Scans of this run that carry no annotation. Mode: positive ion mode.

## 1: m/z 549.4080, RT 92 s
MAJOR (above 20% of base peak): 532.3867; 549.4032
MINOR (below 20%): 104.1046; 133.0844; 177.1093; 178.1258; 179.1134; 184.0727; 185.0778; 247.2046; 291.2372; 293.2458; 341.2804; 406.2458; 427.0073; 435.3934; 489.1881; 491.3687; 491.3923; 513.3400; 531.3534; 532.3601

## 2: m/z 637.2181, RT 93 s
MAJOR (above 20% of base peak): 577.3751; 637.2194
MINOR (below 20%): 59.0627; 177.1187; 184.0755; 197.0411; 517.3709; 533.1782; 541.3976; 559.3717; 620.4265; 620.4489

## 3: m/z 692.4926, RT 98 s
MAJOR (above 20% of base peak): 497.3441; 498.3472; 692.4945
MINOR (below 20%): 177.1138; 184.0739; 185.0788; 305.2461; 479.3282; 480.3435; 496.3327; 518.3129; 518.3284; 589.1917; 632.2693; 675.4715

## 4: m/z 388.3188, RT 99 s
MAJOR (above 20% of base peak): 59.0627; 129.0535; 371.3156; 388.3152
MINOR (below 20%): 89.0624; 101.0618; 111.0434; 133.0849; 147.0658; 147.0735; 177.1137; 261.2177; 353.2693

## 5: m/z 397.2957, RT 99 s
MAJOR (above 20% of base peak): 149.0229; 271.1534; 397.2980
MINOR (below 20%): 57.0728; 71.0881; 89.0578; 93.0668; 107.0856; 121.0647; 133.0655; 133.0794; 150.0245; 165.0899; 165.1002; 177.1221; 207.0984; 209.1205; 216.9466; 216.9695; 247.2099; 249.0730; 277.1917

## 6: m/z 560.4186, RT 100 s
MAJOR (above 20% of base peak): 543.3849; 560.4141
MINOR (below 20%): 71.0857; 89.0584; 121.0680; 133.0870; 162.9549; 163.1093; 165.0985; 177.1082; 221.1349; 261.2192; 297.1680; 305.2512; 339.2926; 349.2778; 403.2371; 437.1945; 459.2493; 501.2277; 501.2423; 525.4549

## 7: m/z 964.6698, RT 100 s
MAJOR (above 20% of base peak): 496.3382; 518.3216; 964.6682
MINOR (below 20%): 459.2486

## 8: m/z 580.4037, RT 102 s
MAJOR (above 20% of base peak): 184.0731; 522.3536
MINOR (below 20%): 504.3465; 580.3989

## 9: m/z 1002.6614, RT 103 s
MAJOR (above 20% of base peak): 991.6745; 1002.6585
MINOR (below 20%): 104.1059; 184.0735; 459.2419; 478.3248; 496.3399; 510.3580; 518.3220; 519.3275; 534.2933; 535.2960; 599.4559; 754.9871; 999.4687

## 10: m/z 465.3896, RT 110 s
MAJOR (above 20% of base peak): 59.0633; 465.3846
MINOR (below 20%): 131.0816; 145.0989; 163.1479; 187.1555; 195.0324; 205.1552; 206.1558; 223.1698; 224.1741; 228.1788; 233.2292; 235.1463; 343.1824; 384.3305; 401.3392; 412.3236; 430.3369; 447.3541; 448.3423; 448.3593

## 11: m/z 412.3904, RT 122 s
MAJOR (above 20% of base peak): 59.0630; 218.0219; 352.0410; 412.3885
MINOR (below 20%): 100.1133; 149.0237; 217.0157; 232.9793; 377.3313

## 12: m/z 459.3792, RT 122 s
MAJOR (above 20% of base peak): 59.0621; 459.3786
MINOR (below 20%): 297.2506; 399.2665; 401.1115; 442.3169

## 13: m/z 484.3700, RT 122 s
MAJOR (above 20% of base peak): 484.3633
MINOR (below 20%): 89.0620; 104.1066; 105.1111; 133.0847; 161.1358; 177.1089; 179.1190; 184.0765; 217.2013; 235.2022; 263.2327; 283.1780; 284.1804; 285.1847; 403.3581; 413.3652; 431.3574; 449.3582; 466.3852; 467.1444; 467.3736

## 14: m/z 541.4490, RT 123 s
MAJOR (above 20% of base peak): 125.0004; 184.0760; 281.2472; 317.2729; 483.3626; 488.4128; 505.4216; 506.4240; 523.4101; 523.4365; 541.4470
MINOR (below 20%): 104.1099; 189.1631; 245.2226; 261.2061; 263.2371; 281.2677; 299.2620; 327.3020; 470.4110; 482.3526; 487.4180

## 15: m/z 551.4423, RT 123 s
MAJOR (above 20% of base peak): 534.2836; 551.4392
MINOR (below 20%): 59.0642; 104.1075; 105.1071; 119.0848; 120.0896; 135.0798; 185.0809; 237.1652; 296.2927; 357.3475; 413.3236; 492.2321; 492.2491; 533.3683; 534.3058; 534.3760

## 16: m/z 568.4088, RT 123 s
MAJOR (above 20% of base peak): 510.3535
MINOR (below 20%): 184.0730; 492.3431; 568.4073

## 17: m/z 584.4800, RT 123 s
MAJOR (above 20% of base peak): 133.0871; 251.2000; 371.2349; 372.0575; 531.4341; 549.4429; 549.4678; 567.4603
MINOR (below 20%): 135.1233; 195.0392; 196.0398; 287.2234; 297.1180; 371.0505; 371.2188; 372.0404; 390.0785; 405.3755; 407.3115; 449.3831; 566.3183; 567.4844

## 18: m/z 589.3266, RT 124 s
MAJOR (above 20% of base peak): 589.3229
MINOR (below 20%): 59.0627; 119.0914; 201.0483; 263.1281; 339.2625; 395.0693; 414.2509; 422.9787; 427.0055; 504.3318; 529.2806; 531.1672; 531.2892; 545.1357; 571.4248

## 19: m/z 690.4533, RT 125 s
MAJOR (above 20% of base peak): 259.1700; 496.3351; 527.2098; 543.2975; 599.3469; 630.3014; 690.4542
MINOR (below 20%): 184.0720; 203.1071; 262.0842; 395.2363; 511.3376; 532.3353; 561.2918; 561.3109; 581.3555; 599.3819; 617.3562; 630.3409; 637.4091; 654.4332; 655.4259

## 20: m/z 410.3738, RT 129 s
MAJOR (above 20% of base peak): 59.0620; 149.0227; 410.3738
MINOR (below 20%): 71.0881; 113.1322; 115.0778; 133.0859; 167.0315; 261.1483; 279.1610; 352.3191; 393.2212; 393.3304

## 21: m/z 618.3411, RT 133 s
MAJOR (above 20% of base peak): 531.2755; 618.3420
MINOR (below 20%): 88.0763; 119.0853; 133.0629; 199.1097; 235.1469; 253.1600; 263.1274; 279.1235; 307.1173; 397.2044; 411.1792; 616.3617; 616.4927

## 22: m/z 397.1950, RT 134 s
MAJOR (above 20% of base peak): 119.0864; 296.1958; 397.1979
MINOR (below 20%): 91.0537; 117.0731; 133.0632; 133.0876; 135.0798; 149.0224; 150.0264; 180.1207; 196.1272; 199.1179; 232.9868; 263.1283; 295.1707; 295.1948; 314.2018; 315.1469; 337.2153; 380.2185; 380.3396

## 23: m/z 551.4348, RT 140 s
MAJOR (above 20% of base peak): 295.1956; 534.2899; 551.4379
MINOR (below 20%): 59.0628; 119.0863; 120.0901; 133.0681; 134.0657; 135.0804; 235.1421; 236.1568; 237.1652; 238.1649; 279.1261; 309.1396; 310.1307; 313.2047; 357.2889; 414.1967; 491.2397; 533.4500; 534.3281

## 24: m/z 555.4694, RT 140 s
MAJOR (above 20% of base peak): 497.2772; 555.4686
MINOR (below 20%): 59.0622; 104.1067; 207.0368; 217.0135; 223.0654; 239.0023; 281.0451; 355.0652; 355.0767; 356.0712; 371.0991; 372.1034; 421.2095; 495.2307; 495.2573; 497.3394; 497.3670

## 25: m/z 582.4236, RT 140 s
MAJOR (above 20% of base peak): 184.0729; 524.3672
MINOR (below 20%): 506.3681; 565.4540; 582.4196

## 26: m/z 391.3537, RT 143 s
MAJOR (above 20% of base peak): 59.0625; 149.0229; 195.0351; 391.3521
MINOR (below 20%): 67.0554; 71.0878; 113.1338; 116.9682; 117.9706; 133.0997; 148.8884; 167.0318; 196.0441; 197.0333; 269.0560; 279.1551; 331.0421; 331.1648; 356.2866

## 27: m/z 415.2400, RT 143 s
MAJOR (above 20% of base peak): 295.1932; 355.2166
MINOR (below 20%): 119.0842; 281.1789; 296.1987; 303.0803; 313.2080; 355.2488; 373.2382

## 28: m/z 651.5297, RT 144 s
MAJOR (above 20% of base peak): 184.0737; 651.5273
MINOR (below 20%): 59.0636; 185.0755; 395.0698; 457.3067; 457.3330; 489.2282; 546.3634; 547.2598; 593.4835; 649.3275; 649.4163

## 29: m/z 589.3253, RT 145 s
MAJOR (above 20% of base peak): 589.3259
MINOR (below 20%): 59.0626; 119.0875; 201.0456; 395.0740; 531.2748

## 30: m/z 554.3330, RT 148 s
MAJOR (above 20% of base peak): 223.0637; 355.0685; 371.1002; 377.0936; 496.3405; 537.1880; 546.3479; 554.3386
MINOR (below 20%): 59.0626; 104.1080; 184.0713; 207.0314; 266.9989; 281.0520; 321.0289; 433.1553; 478.3242; 487.2892; 503.2474; 519.4005; 519.4474; 537.4157

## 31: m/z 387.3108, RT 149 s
MAJOR (above 20% of base peak): 327.2267; 387.3122
MINOR (below 20%): 57.0354; 109.1047; 116.9708; 131.0706; 195.0414; 239.2390; 327.0716; 327.0883

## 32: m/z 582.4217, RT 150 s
MAJOR (above 20% of base peak): 524.3699
MINOR (below 20%): 104.1082; 184.0737; 506.3608; 582.4216

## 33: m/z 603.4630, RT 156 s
MAJOR (above 20% of base peak): 321.2098; 603.4658
MINOR (below 20%): 59.0619; 339.2187

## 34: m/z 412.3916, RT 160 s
MAJOR (above 20% of base peak): 59.0626; 218.0237; 412.3915
MINOR (below 20%): 69.0695; 83.0847; 100.1160; 133.0732; 146.8705; 149.0284; 217.0187; 217.0311; 232.9980; 250.9920; 292.9922; 293.0089; 311.2055; 327.2202; 352.0395; 352.2702; 353.2673; 395.3344; 395.3812

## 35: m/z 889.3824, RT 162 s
MAJOR (above 20% of base peak): 195.0356; 253.0887; 695.3569; 889.3818
MINOR (below 20%): 59.0626

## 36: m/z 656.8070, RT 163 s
MAJOR (above 20% of base peak): 583.2477; 637.3007; 639.3096; 640.3108
MINOR (below 20%): 338.0307; 395.0940; 525.1794; 526.1824; 527.1852; 581.2404; 582.2460; 584.2493; 638.3010; 654.3313; 656.8060

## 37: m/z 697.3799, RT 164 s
MAJOR (above 20% of base peak): 581.2433; 637.3057
MINOR (below 20%): 59.0634; 525.1782; 582.2426; 638.3108

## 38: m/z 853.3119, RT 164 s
MAJOR (above 20% of base peak): 217.0188; 659.2865; 853.3162
MINOR (below 20%): 195.0436; 659.2509; 735.2800

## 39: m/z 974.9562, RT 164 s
MAJOR (above 20% of base peak): 637.3074; 659.2877; 974.9614
MINOR (below 20%): 337.2931; 525.1962; 581.2447; 582.2435; 638.3174; 639.3030; 640.3228; 641.3218; 644.3273; 654.3318; 655.3271; 966.4190

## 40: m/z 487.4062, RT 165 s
MAJOR (above 20% of base peak): 59.0626; 295.1967; 313.2004; 369.2301; 429.2508; 487.4115
MINOR (below 20%): 149.0326; 195.0331; 323.1441; 324.9174; 353.1540; 377.1961; 407.1866; 427.0218; 427.1817; 427.2597; 469.3943

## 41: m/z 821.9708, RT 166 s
MAJOR (above 20% of base peak): 637.3028; 654.3322; 656.8076; 659.2864
MINOR (below 20%): 313.2723; 353.2632; 525.1790; 581.2375; 638.3084; 640.3045; 648.2808; 657.3092; 660.2950

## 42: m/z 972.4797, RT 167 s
MAJOR (above 20% of base peak): 637.3028
MINOR (below 20%): 581.2394; 638.2998; 654.3295; 972.4760

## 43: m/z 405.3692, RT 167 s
MAJOR (above 20% of base peak): 59.0625; 405.3678
MINOR (below 20%): 195.0379; 224.0647; 295.1980; 370.3022

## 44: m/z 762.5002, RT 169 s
MAJOR (above 20% of base peak): 432.2253; 762.5007
MINOR (below 20%): 295.1954; 313.2049; 369.2252; 369.2391; 370.2289; 387.2387; 429.2556; 431.2618; 450.2368; 607.4619; 625.4758; 699.5124; 700.5055

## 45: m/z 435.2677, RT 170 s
MAJOR (above 20% of base peak): 353.2636; 435.2676
MINOR (below 20%): 104.9921; 301.2105; 301.2230; 375.2444

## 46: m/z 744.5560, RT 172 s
MAJOR (above 20% of base peak): 353.2702; 413.2629; 414.2724; 684.5205
MINOR (below 20%): 175.0424; 184.0645; 184.0756; 195.0339; 301.1493; 354.2798; 372.2684; 397.2219; 413.2047; 414.2023; 414.2504; 483.3572; 497.3267; 550.3924; 610.4776; 671.3663; 684.5470; 684.5624

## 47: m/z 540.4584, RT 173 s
MAJOR (above 20% of base peak): 133.0874; 327.2032; 469.3995; 487.4107; 505.4322; 522.3707; 523.4279
MINOR (below 20%): 89.0613; 177.1107; 184.0727; 185.0770; 189.1635; 195.0357; 237.1807; 279.2321; 359.3178; 371.3261; 387.3268; 389.3354; 459.4136; 505.0804; 523.2976

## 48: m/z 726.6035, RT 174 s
MAJOR (above 20% of base peak): 195.0346; 663.4479
MINOR (below 20%): 116.9695; 134.9778; 184.0788; 196.0304; 196.0405; 245.2267; 263.2319; 281.2446; 395.2792; 473.2854; 532.3742; 532.3887; 563.2439; 608.3904; 638.3036; 641.4503; 641.4799; 663.4803; 726.5984

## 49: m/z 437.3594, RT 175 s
MAJOR (above 20% of base peak): 420.3420; 437.3611
MINOR (below 20%): 59.0632; 195.0331; 375.2447; 402.3553

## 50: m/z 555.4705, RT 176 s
MAJOR (above 20% of base peak): 59.0633; 555.4666
MINOR (below 20%): 134.0854; 195.0364; 207.0268; 223.0614; 223.0733; 224.0599; 282.0555; 298.0729; 355.0680; 355.0828; 356.0631; 356.0838; 371.1002; 372.0859; 372.1045; 421.2003; 451.2316; 451.2480; 497.2798; 538.1522

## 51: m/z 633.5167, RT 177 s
MAJOR (above 20% of base peak): 633.5156
MINOR (below 20%): 59.0638; 103.0870; 195.0365; 299.1407; 351.1809; 353.1990; 355.2206; 357.0850; 373.2280; 429.1611; 619.4960

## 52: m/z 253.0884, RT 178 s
MAJOR (above 20% of base peak): 59.0630; 116.9681; 195.0359
MINOR (below 20%): 88.9366; 114.9527; 134.9789; 152.9890; 253.0905

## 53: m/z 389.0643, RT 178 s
MAJOR (above 20% of base peak): 116.9676; 195.0352
MINOR (below 20%): 134.9774; 371.0523; 389.0637

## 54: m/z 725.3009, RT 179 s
MAJOR (above 20% of base peak): 195.0350; 725.3084
MINOR (below 20%): 116.9679; 198.1071; 321.2156; 324.8929; 395.2384; 427.0087; 542.4684; 603.0793; 621.0494; 663.4849

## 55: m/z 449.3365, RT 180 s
MAJOR (above 20% of base peak): 59.0630; 449.3379
MINOR (below 20%): 195.0339; 196.0320; 431.3451

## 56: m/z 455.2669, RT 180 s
MAJOR (above 20% of base peak): 321.2099; 455.2647
MINOR (below 20%): 131.0004; 261.1062; 261.1149; 335.2130; 339.2147; 395.2321; 395.2505; 420.3487; 420.3668

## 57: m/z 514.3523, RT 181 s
MAJOR (above 20% of base peak): 205.1211; 321.2047; 403.0386; 455.2631; 514.3494
MINOR (below 20%): 129.0547; 135.0634; 149.0593; 163.1086; 163.1491; 199.1773; 217.1793; 219.1692; 219.1827; 329.1296; 341.0264; 371.2266; 395.2438; 441.2516; 441.2790; 454.2242; 479.4111

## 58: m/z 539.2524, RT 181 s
MAJOR (above 20% of base peak): 159.0814; 184.0718; 483.1855; 522.4139; 539.2516
MINOR (below 20%): 104.1069; 107.0489; 175.0193; 184.0939; 185.0706; 231.0753; 253.1324; 353.2681; 355.0716; 356.0749; 372.1014; 373.0929; 468.4059; 477.2257; 477.2557; 521.3613; 521.3838

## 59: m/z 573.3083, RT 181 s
MAJOR (above 20% of base peak): 195.0334; 217.0179
MINOR (below 20%): 59.0623; 116.9677; 379.2863; 379.3015; 520.4748; 573.2999

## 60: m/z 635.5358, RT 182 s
MAJOR (above 20% of base peak): 355.2162; 373.2334; 635.5279
MINOR (below 20%): 59.0631; 337.1946; 337.2144; 353.1925; 353.2111; 591.3276

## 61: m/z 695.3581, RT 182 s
MAJOR (above 20% of base peak): 635.4531; 695.3585
MINOR (below 20%): 59.0627; 184.0711; 253.0908; 355.2171; 529.2150; 580.5307; 635.2258

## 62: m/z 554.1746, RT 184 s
MAJOR (above 20% of base peak): 223.0638; 266.9998; 281.0518; 355.0702; 371.1016
MINOR (below 20%): 73.0490; 207.0328; 225.0433; 285.0118; 297.0830; 299.0630; 341.0191; 429.0901; 445.1210; 519.1399; 537.1490; 554.1758

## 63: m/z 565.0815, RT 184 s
MAJOR (above 20% of base peak): 195.0358; 371.0560
MINOR (below 20%): 116.9693; 268.9508; 310.9952; 329.0095; 353.0443; 565.0794

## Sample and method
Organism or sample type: Homo sapiens
Study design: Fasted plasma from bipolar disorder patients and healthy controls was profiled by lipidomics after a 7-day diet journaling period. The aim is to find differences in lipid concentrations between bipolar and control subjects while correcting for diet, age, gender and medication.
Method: positive mode QTOF
Material: fasted plasma
Clinical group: bipolar disorder (type I)
Study: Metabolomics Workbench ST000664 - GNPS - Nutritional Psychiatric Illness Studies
